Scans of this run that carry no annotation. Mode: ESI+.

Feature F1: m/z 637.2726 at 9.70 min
**++++ (> 50 %)** 619.2935 559.2717
**+++ (20–50 %)** 620.2960 587.2659 560.2756
**++ (5–20 %)** 588.2704 578.2876 561.2794 549.2863 531.2378 503.2446 485.2346 473.2341 459.2203

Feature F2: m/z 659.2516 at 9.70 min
**++++ (> 50 %)** 627.2571 599.2617
**+++ (20–50 %)** 642.2838 641.2715 628.2619 615.2980 601.2758 600.2694 583.2714 540.2123 537.2259 521.1909 483.2168
**++ (5–20 %)** 629.2776

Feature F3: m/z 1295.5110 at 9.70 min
**++++ (> 50 %)** 660.2881 659.2847
**++ (5–20 %)** 661.2914
**+ (≤ 5 %)** 662.2974 627.2563

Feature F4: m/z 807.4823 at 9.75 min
**++++ (> 50 %)** 805.5045 565.2950 493.2751
**+++ (20–50 %)** 789.5045 677.3882 636.3761 607.3452 579.3155 552.2966 495.2198 494.2706 401.1432 385.1878 226.9535

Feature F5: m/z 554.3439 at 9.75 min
**++++ (> 50 %)** 552.6210 552.3874 543.8948 538.7227
**+++ (20–50 %)** 551.9005 551.6269 551.3583 518.8341 417.2305 392.1979 383.2552 265.1633 130.0735 89.0603

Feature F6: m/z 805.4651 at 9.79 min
**++++ (> 50 %)** 679.4006
**+++ (20–50 %)** 680.4005 677.3819 397.1493
**++ (5–20 %)** 803.4891 790.4977 720.4352 719.4307 678.3942 667.3959 623.3879 595.3638 589.4785 226.9483

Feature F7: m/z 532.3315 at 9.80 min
**++++ (> 50 %)** 529.3826 521.3666 466.2391 399.2675 393.8076 374.1076 358.2881 329.2378 302.0931 298.1764 235.1404 226.9566 222.1955 188.0983

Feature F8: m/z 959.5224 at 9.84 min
**++++ (> 50 %)** 681.3455
**+++ (20–50 %)** 957.6041 915.4436 797.5171 682.3484 635.4772 577.2773 556.4340 519.2985 404.9284 398.2441 384.1096 336.2613 153.1630

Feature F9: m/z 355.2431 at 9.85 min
**++++ (> 50 %)** 353.3087 353.2392 353.1928 352.3240 336.3270 332.3169 315.1905 314.1279 278.2024 277.1245 251.1274 240.0437 206.0847 58.0453

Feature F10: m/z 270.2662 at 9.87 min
**++++ (> 50 %)** 252.2701
**+++ (20–50 %)** 205.1939 163.0336 138.0971 134.0231 132.9860 123.0793

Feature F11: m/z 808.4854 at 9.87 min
**++++ (> 50 %)** 805.5172 804.5164
**+++ (20–50 %)** 806.5204
**++ (5–20 %)** 803.5288 790.5128 789.5114 721.4416 720.4343 719.4362 679.3966 677.3871 667.4015 593.3254 301.0909

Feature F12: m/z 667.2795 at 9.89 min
**++++ (> 50 %)** 593.2764 566.2919 565.2768 551.2545 549.2919 451.2032
**+++ (20–50 %)** 649.2971 594.2829 585.2463 575.2651 503.2406 492.2605 492.2154 465.2237

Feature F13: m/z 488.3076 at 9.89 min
**++++ (> 50 %)** 486.4934 486.3043 485.7953 485.3380 485.2866 477.8403 477.3334 435.2386 357.1665 278.2949 210.0863 208.0605 158.9604 155.0701

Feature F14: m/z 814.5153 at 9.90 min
**++++ (> 50 %)** 184.0747
**++ (5–20 %)** 797.5434 796.5408 785.4996 754.3207 654.4395 537.1487 499.3331 481.1044 337.2775 287.2335 248.0646 198.2211 135.0757

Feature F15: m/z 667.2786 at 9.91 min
**++++ (> 50 %)** 575.2665 566.2856 549.2825 465.2242
**+++ (20–50 %)** 665.4431 568.2819 565.2734 552.2584 521.2865 492.2133 467.2409 422.2389 362.9295 283.2646

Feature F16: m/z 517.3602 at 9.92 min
**++++ (> 50 %)** 515.4758 515.3487 493.8999 460.3020 439.7926 422.2333 414.2478 367.0773 304.9815 240.0864 226.0479 179.1108
**+++ (20–50 %)** 388.3762 345.1985

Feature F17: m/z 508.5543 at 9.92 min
**++++ (> 50 %)** 506.5571 505.8425 505.3369 442.1832 441.3345 428.7401 348.6571 306.8961 289.1490 276.1707 240.9012 226.9482 158.9679 156.0804

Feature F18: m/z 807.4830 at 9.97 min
**++++ (> 50 %)** 679.4046 593.3281
**+++ (20–50 %)** 805.5035 719.4420 680.4032 635.3749 594.3362 579.3109 522.3101 521.3060 495.2851 357.1512 315.1010 163.1503

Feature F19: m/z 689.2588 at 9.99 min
**++++ (> 50 %)** 601.2690 579.2934
**+++ (20–50 %)** 686.4330 685.7031 603.2802 602.2828 599.2522 598.2499 597.2322 580.2992 543.2679 342.0958
**++ (5–20 %)** 523.1951 177.1293

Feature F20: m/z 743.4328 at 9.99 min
**++++ (> 50 %)** 493.2719 491.2621 195.0025
**+++ (20–50 %)** 741.7377 739.9772 730.5566 540.8865 469.2797 310.2471 309.2574 252.8741 243.0852 231.1754 165.1214

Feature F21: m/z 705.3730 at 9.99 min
**++++ (> 50 %)** 430.9075 427.1127
**+++ (20–50 %)** 703.4907 703.0300 673.4280 467.5374 428.1126 409.1036 377.0741 362.9194 251.8371 226.9522 158.9641 158.1885

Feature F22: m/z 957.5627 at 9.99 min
**++++ (> 50 %)** 953.6589 659.3543
**+++ (20–50 %)** 678.1724 660.8239 579.8421 493.9795 466.5322 383.0993 375.1284 345.0284 314.2873 273.1396 232.9459 226.9478

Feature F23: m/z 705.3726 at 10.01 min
**++++ (> 50 %)** 427.1127
**+++ (20–50 %)** 703.4774 430.9139 362.9270 226.9510
**++ (5–20 %)** 701.4719 701.3987 640.4316 488.8763 466.5327 428.1172 409.0982 377.0670 157.0121

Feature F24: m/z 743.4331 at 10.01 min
**++++ (> 50 %)** 492.2669 491.2643
**+++ (20–50 %)** 740.7916 740.6049 561.4456 472.8947 342.1004 307.2259 285.1837 236.1469 226.9470 185.1137 173.0637 131.0813

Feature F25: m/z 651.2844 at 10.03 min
**++++ (> 50 %)** 559.2692
**+++ (20–50 %)** 649.4324 633.3043 587.2641 560.2736
**++ (5–20 %)** 634.3104 561.2782 549.2885 485.2316 476.2180 475.2049 474.2421 422.2412 378.9018

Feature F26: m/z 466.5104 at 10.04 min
**++++ (> 50 %)** 463.4176 463.2736 428.8984 402.2145 336.9375 300.0293 270.3160 265.9654 250.0442 243.2803 242.2862 241.1277 237.1208 191.9067

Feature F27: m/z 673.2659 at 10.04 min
**++++ (> 50 %)** 671.4290 670.4212 628.2661 599.2614
**+++ (20–50 %)** 541.2288 515.3785 500.2292 430.9095 336.9266 311.1445 308.2340 247.1635 226.9525 213.0223

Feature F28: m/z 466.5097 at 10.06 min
**++++ (> 50 %)** 464.2950 463.2921 314.9502 160.9718 120.9536
**+++ (20–50 %)** 464.4066 436.1322 422.0948 397.3270 397.0255 341.1987 303.2569 265.9776 214.2506

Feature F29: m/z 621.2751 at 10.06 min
**++++ (> 50 %)** 561.2837
**+++ (20–50 %)** 593.2747 562.2924
**++ (5–20 %)** 618.4363 594.2759 575.2715 546.2617 533.2562 505.2659 492.2362 462.2369 461.2336 460.2253 447.2109

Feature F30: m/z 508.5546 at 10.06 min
**++++ (> 50 %)** 467.3516
**+++ (20–50 %)** 469.3656 468.3538 465.3463 460.2386 438.2419 436.6976 434.2151 372.1667 370.3376 262.9063 260.1128 185.1351 184.1021

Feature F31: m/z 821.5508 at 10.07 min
**++++ (> 50 %)** 819.5304 806.6017 639.4968 621.3931 522.3740 462.2261 227.1087 184.0760 179.0844 171.1210 146.9827
**+++ (20–50 %)** 467.5341 401.0767 123.1172

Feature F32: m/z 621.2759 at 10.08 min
**++++ (> 50 %)** 561.2847
**+++ (20–50 %)** 562.2863
**++ (5–20 %)** 594.2759 593.2787 563.2925 533.2499 473.2305 462.2369 461.2309 460.2230 459.2181 447.2141
**+ (≤ 5 %)** 505.2220 489.2706

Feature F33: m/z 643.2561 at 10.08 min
**++++ (> 50 %)** 641.4221 640.3986 639.4065 624.4312 539.2426
**+++ (20–50 %)** 639.7269 550.2482 527.1915 513.3763 471.3622 337.1076 235.1165 215.1032 103.0398

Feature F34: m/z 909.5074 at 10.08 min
**++++ (> 50 %)** 522.5963
**+++ (20–50 %)** 907.5643 681.3492 632.3206 631.3316 523.5985
**++ (5–20 %)** 747.5042 702.8721 643.2845 517.3983 498.8967 469.2689 226.9544 158.9613

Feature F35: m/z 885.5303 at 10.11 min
**++++ (> 50 %)** 495.2983
**+++ (20–50 %)** 496.3023 413.2640
**++ (5–20 %)** 495.5677 494.5645 414.2690
**+ (≤ 5 %)** 497.3076 415.2757 301.1401

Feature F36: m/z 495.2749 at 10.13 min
**++++ (> 50 %)** 226.9519
**+++ (20–50 %)** 493.5568 492.5431 492.5086 463.2666 462.1364 450.1966 417.2543 414.2654 413.2628 288.9228 270.3174 242.2816 158.9599

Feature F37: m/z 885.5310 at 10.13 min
**++++ (> 50 %)** 495.2996
**+++ (20–50 %)** 496.3019 494.5640 413.2665
**++ (5–20 %)** 497.3075 495.5702 414.2708
**+ (≤ 5 %)** 301.1397 184.0763

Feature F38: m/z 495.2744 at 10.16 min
**++++ (> 50 %)** 344.7857 288.9236 270.3108 242.2856 226.9468
**+++ (20–50 %)** 463.2759 448.7711 435.3437 411.2006 371.0510 354.2923 327.1891 215.0282 165.1270

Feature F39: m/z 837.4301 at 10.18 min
**++++ (> 50 %)** 770.4883 769.4842
**++ (5–20 %)** 791.4699 771.4930 519.2882 492.2625 491.2593 299.0702 184.0719
**+ (≤ 5 %)** 833.5323 822.5790 792.4831 307.2291 259.0761

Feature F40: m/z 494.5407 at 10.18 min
**++++ (> 50 %)** 492.5471 478.3371 454.7900 453.3566 432.4495 356.9038 283.1504 270.3166 259.0516 242.2851 226.9547
**+++ (20–50 %)** 489.8137 272.2593 240.2620

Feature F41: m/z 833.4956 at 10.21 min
**++++ (> 50 %)** 769.4867
**+++ (20–50 %)** 787.4978 770.4895 491.2610
**++ (5–20 %)** 831.5303 791.4790 747.4707 709.4410 708.4183 707.4309 519.2914 238.0926 226.9507 184.0753

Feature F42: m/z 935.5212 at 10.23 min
**++++ (> 50 %)** 769.4835 655.3263
**+++ (20–50 %)** 933.5608 932.5298 770.4894 658.3521 656.3351 609.5004 593.5009 591.4999 313.2724 158.9677
**++ (5–20 %)** 891.5088 455.2864

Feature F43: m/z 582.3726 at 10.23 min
**++++ (> 50 %)** 551.8394 339.2284 336.2577 335.2541 307.2333 185.1158
**+++ (20–50 %)** 580.6371 568.5375 522.6375 321.2367 216.9296 201.1608 183.1156 133.1035

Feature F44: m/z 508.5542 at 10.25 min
**++++ (> 50 %)** 506.6775 506.3830 474.2943 339.1792 338.1665 336.2621 306.8968 256.3079 226.9517 223.0070 215.0926 205.0921 129.8676 125.1328

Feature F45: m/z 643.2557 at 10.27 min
**++++ (> 50 %)** 641.4180 640.9487 640.6619 639.4471 627.4656 626.5885 539.2395 488.3570 370.1388 333.2683 317.0732 260.1676 226.9569 163.0364

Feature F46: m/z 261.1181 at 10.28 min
**++++ (> 50 %)** 259.2867 213.1004 182.9457 178.9781 121.0785 105.0682

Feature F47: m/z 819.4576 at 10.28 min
**++++ (> 50 %)** 543.2883 517.2774 184.0743
**+++ (20–50 %)** 817.5679 817.5231 816.5753 815.5179 637.4686 636.4763 524.8409 500.4420 275.0711 189.1253 133.1108

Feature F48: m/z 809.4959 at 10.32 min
**++++ (> 50 %)** 807.5322 679.4042 495.2958 373.1081 301.0915 184.0734
**+++ (20–50 %)** 595.3528 581.3274 568.3205 567.3129 456.1965 455.1873 427.1558 385.1861

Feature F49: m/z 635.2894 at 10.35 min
**++++ (> 50 %)** 563.3046 562.2881 561.2869 362.9263 226.9518 158.9625
**+++ (20–50 %)** 633.4288 619.2911 608.2921 589.2719 533.2537 461.2323 459.2198 430.9157

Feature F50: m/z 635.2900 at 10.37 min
**++++ (> 50 %)** 561.2881 362.9260 226.9523
**+++ (20–50 %)** 633.4127 589.2805 563.3041 562.2925 534.2581 430.9143
**++ (5–20 %)** 633.4616 632.4603 533.2535 462.2440 158.9632

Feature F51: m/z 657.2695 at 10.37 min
**++++ (> 50 %)** 655.5760 625.3898 613.4526 599.2555 519.1401 508.1840 325.1228 289.0454 243.9514 243.1842 211.1298 198.0118 184.8938 139.0512

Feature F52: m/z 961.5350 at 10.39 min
**++++ (> 50 %)** 959.5527 683.3648 681.3448 345.0220
**+++ (20–50 %)** 690.2913 685.3828 683.4088 571.4025 495.5730 494.5672 413.2698 232.9469 226.9522 212.1431

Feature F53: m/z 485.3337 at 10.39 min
**++++ (> 50 %)** 482.8145 482.5567 442.3021 442.2059 214.1596 172.1122
**+++ (20–50 %)** 482.3119 451.2835 417.9763 349.1529 320.8556 280.8983

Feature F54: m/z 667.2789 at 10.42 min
**++++ (> 50 %)** 593.2781
**+++ (20–50 %)** 636.2980 607.2938 594.2796 549.2833 503.2497 465.2301
**++ (5–20 %)** 576.2725 575.2609 550.2844 480.2512 479.2484 466.2346 226.9522

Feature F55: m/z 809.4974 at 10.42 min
**++++ (> 50 %)** 679.4037
**+++ (20–50 %)** 680.4088
**++ (5–20 %)** 807.5379 791.5195 682.4069 681.4125 496.2964 495.2896 430.9175 425.1803 247.1307 238.2282 200.9545 184.0759

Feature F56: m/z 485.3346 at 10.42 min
**++++ (> 50 %)** 482.5613 482.2702 442.3059 328.0500 321.9507 284.8276 243.1094 239.2306
**+++ (20–50 %)** 483.0677 456.1752 441.2986 319.2602 310.0919 188.1071

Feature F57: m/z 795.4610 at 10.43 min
**++++ (> 50 %)** 793.5435
**+++ (20–50 %)** 519.2957 517.2818 474.3786 335.2552
**++ (5–20 %)** 792.5952 775.5946 774.5866 497.3130 388.8507 332.1722 185.0786 184.0744 159.1140

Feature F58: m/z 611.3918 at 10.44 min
**++++ (> 50 %)** 607.4130 590.3524 549.8298 545.3775 515.3866 474.3108 341.0630 337.2794 336.9206 322.1718 321.8718 268.8549 226.9597 146.1191

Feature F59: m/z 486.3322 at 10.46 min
**++++ (> 50 %)** 208.0586
**++ (5–20 %)** 484.4463 471.2903 456.3322 431.2668 375.2450 375.2150 353.9212 351.3574 350.8092 319.1417 225.0441 209.0598
**+ (≤ 5 %)** 95.8762

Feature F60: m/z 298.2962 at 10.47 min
**++++ (> 50 %)** 252.8715 234.9312 233.2321 213.1760 184.9106 184.8845 180.0754 169.9854
**+++ (20–50 %)** 283.0802 258.2739 233.0376 199.1697 165.0093 142.0853

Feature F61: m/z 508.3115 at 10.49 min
**++++ (> 50 %)** 441.2990 306.8986 230.0437
**+++ (20–50 %)** 505.3322 491.5343 464.9743 439.1437 438.1600 311.2675 255.2957 232.0457 226.9415 221.1298 201.1129

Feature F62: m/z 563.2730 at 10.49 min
**++++ (> 50 %)** 536.2812 535.3002 507.2772 447.2217 435.2562 434.2445
**+++ (20–50 %)** 561.4464 561.3961 534.2676 506.2523 461.2354 448.2192 436.2589 433.2078

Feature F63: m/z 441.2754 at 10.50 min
**++++ (> 50 %)** 439.2824 438.2454 394.9713 371.1605
**+++ (20–50 %)** 439.2443 439.1725 399.2660 357.1642 323.1950 315.1579 307.2287 262.9039 129.0728 115.0801

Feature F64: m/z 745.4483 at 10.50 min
**++++ (> 50 %)** 467.2657
**+++ (20–50 %)** 741.5002 468.2718
**++ (5–20 %)** 666.3741 519.2925 471.3604 426.1103 425.1053 380.2200 329.9709 307.2427 283.2306 222.0630 211.2021

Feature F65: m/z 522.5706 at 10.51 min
**++++ (> 50 %)** 520.5836 389.8501 270.3181
**+++ (20–50 %)** 520.7103 493.3140 453.1670 298.3486 296.3385 280.7383 271.3233 268.2977 186.8865 166.9531 109.1028

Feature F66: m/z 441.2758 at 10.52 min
**++++ (> 50 %)** 439.5166 439.2760 438.5044 425.3736 424.8484 400.2653 381.2335 371.1755 359.0360 296.2391 277.1915 227.9529 184.8894 99.0415

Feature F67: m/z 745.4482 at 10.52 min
**++++ (> 50 %)** 743.4765 519.2941 468.2588 467.2631 226.9527
**+++ (20–50 %)** 742.5543 678.5916 675.2968 609.2650 522.5967 495.6064 353.2146 200.9608 97.0296

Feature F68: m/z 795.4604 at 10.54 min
**++++ (> 50 %)** 793.5358 792.6064 792.5334 791.5367 545.3080 491.2628
**+++ (20–50 %)** 793.5947 774.5911 711.5173 622.4673 528.4049 492.2642 320.8573 236.1520

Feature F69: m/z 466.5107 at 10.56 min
**++++ (> 50 %)** 464.7717 464.5311 463.7768 463.2823 391.1629 331.1897 265.9575 230.9823 182.8945 168.0501 90.9733
**+++ (20–50 %)** 381.3221 184.8836 177.0529

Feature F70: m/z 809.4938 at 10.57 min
**++++ (> 50 %)** 595.3447 523.3241
**+++ (20–50 %)** 791.5344 747.4790 746.4840 745.4858 681.4122 667.3995 596.3535 429.1683 357.1513
**++ (5–20 %)** 807.5172 679.3940 597.3713

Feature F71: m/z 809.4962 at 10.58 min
**++++ (> 50 %)** 745.4848 596.3432 595.3451
**+++ (20–50 %)** 807.5211 746.4897 667.4155 637.3904 539.2922 524.3247 523.3228 429.1691 417.2957 357.1499 226.9517

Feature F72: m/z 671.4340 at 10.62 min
**++++ (> 50 %)** 669.4531 668.6078 668.3948 428.2542 349.2373 347.0909 345.1692 319.1634 311.1540 249.1661 235.1277 226.9512 158.9655 145.0994

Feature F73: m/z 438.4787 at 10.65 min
**++++ (> 50 %)** 436.4858 436.2613 435.2850 433.2114 428.8646 413.1840 371.1634 315.1535 308.3593 302.0972 253.8788 219.7611 215.2586 196.1199

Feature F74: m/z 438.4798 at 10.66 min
**++++ (> 50 %)** 436.4941 425.7584 406.7205 390.7298 357.1633 310.2703 300.9671 280.9944 277.1544 242.2875 214.2552 193.1241 119.0830 63.0035

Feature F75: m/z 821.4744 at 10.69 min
**++++ (> 50 %)** 802.8873 774.5120 733.4871 543.2917 520.2999 519.2925
**+++ (20–50 %)** 819.5518 791.4636 623.4984 472.1570 344.8813 255.1043 226.9528 184.0750

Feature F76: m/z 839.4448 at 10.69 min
**++++ (> 50 %)** 772.5032 771.5024
**++ (5–20 %)** 793.4815 774.5059 773.5078 770.4921 521.3086 493.2740 491.2577 466.1411 430.9012 362.9241 226.9513 184.0739

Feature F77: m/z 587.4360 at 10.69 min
**++++ (> 50 %)** 496.4207 394.3298 339.2935 337.2702 335.2557 310.2475 309.2439 263.2002 233.1928 217.1940 205.1942 159.1213
**+++ (20–50 %)** 585.3839 137.0958

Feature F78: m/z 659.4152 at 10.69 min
**++++ (> 50 %)** 657.3737 377.1918 321.1637
**+++ (20–50 %)** 657.4930 656.3816 630.5250 610.4528 578.4064 456.8391 377.2367 315.2047 312.3047 277.2173 263.1292

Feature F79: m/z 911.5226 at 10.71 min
**++++ (> 50 %)** 772.5070 771.5036 494.5656
**+++ (20–50 %)** 909.6482 773.5122 631.3408
**++ (5–20 %)** 749.5206 684.3512 632.3361 523.6022 495.5709 491.2479 441.2980 307.2271

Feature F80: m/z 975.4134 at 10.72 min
**++++ (> 50 %)** 772.5044 771.4989
**+++ (20–50 %)** 929.4623 911.5750 793.4907 226.9516
**++ (5–20 %)** 839.5001 773.5016 702.8639 561.3024 522.6781 521.3101 491.2628 158.9644

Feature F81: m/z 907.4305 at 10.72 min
**++++ (> 50 %)** 772.5065 771.5021
**++ (5–20 %)** 773.5116 521.3120 494.5655 491.2614 485.3645 442.2993 441.3029
**+ (≤ 5 %)** 905.5981 904.5602 771.6304 492.2585 337.2823

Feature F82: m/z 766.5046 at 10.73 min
**++++ (> 50 %)** 491.2614
**+++ (20–50 %)** 587.4665 521.3115
**++ (5–20 %)** 764.5333 588.4803 522.3091 499.3230 492.2638 337.2738 308.2331 307.2283 243.0838 135.1162 109.0993

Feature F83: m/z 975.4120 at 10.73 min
**++++ (> 50 %)** 772.5097 771.5026
**+++ (20–50 %)** 929.4490 561.3047 491.2664 226.9540
**++ (5–20 %)** 973.6296 930.4655 794.4925 793.4836 562.3113 441.2996 430.9192 362.9309

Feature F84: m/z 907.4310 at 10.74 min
**++++ (> 50 %)** 771.5042
**+++ (20–50 %)** 772.5024
**++ (5–20 %)** 904.5577 861.4757 773.5035 634.8748 521.3151 494.5632 491.2621 489.3917 485.3688 441.3018 362.9287
**+ (≤ 5 %)** 905.5870

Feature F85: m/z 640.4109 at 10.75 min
**++++ (> 50 %)** 638.5989 637.4874 637.4350 506.3283 362.9182 331.1894 329.1714 226.9407 202.1861 201.0840 193.1185 173.1525 158.9631 143.0833

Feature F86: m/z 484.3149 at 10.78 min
**++++ (> 50 %)** 441.2960 206.0438
**+++ (20–50 %)** 481.5541 442.3030 207.0471
**++ (5–20 %)** 482.7987 482.5500 482.4322 482.2675 481.2616 443.3036 226.9584 224.0553 65.0593

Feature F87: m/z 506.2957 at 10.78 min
**++++ (> 50 %)** 503.3188 483.2675 441.3018 439.1714 420.2482 389.2670 371.3412 347.2093 336.1841 335.1839 320.8579 283.2637 270.3114 229.0663

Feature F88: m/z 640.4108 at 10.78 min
**++++ (> 50 %)** 228.0227 226.9475
**+++ (20–50 %)** 638.4501 637.4373 633.5359 578.8458 575.3065 566.1838 532.3346 441.3105 285.1258 278.2749 158.9612 95.0515

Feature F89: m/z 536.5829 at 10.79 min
**++++ (> 50 %)** 534.5568 533.3796 532.0408 531.7792 520.7625 520.5796 516.5609 457.3435 441.2978 336.9252 285.8185 284.3229 282.3185 139.1257

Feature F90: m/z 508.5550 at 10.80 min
**++++ (> 50 %)** 441.2966 226.9537
**+++ (20–50 %)** 506.5642 506.3223 505.3819 492.3887 442.3063 371.1611 270.3151 237.0954 224.1996
**++ (5–20 %)** 465.3775 199.0935 94.0742

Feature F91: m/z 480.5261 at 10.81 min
**++++ (> 50 %)** 441.2964
**++ (5–20 %)** 478.4889 477.3010 464.4406 443.3099 442.3000 441.3673 418.7565 356.2194 343.1459 310.2454 281.1342 242.2872 206.0444

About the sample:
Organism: Cyanobacteria
Acquired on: maXis
Study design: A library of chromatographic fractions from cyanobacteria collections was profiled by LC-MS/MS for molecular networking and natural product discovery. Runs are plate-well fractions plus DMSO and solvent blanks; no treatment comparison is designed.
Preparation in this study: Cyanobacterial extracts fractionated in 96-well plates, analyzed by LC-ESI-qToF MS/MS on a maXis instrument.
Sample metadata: method: LC-ESI-qToF MS/MS, maXis
Title: Cyanobacteria
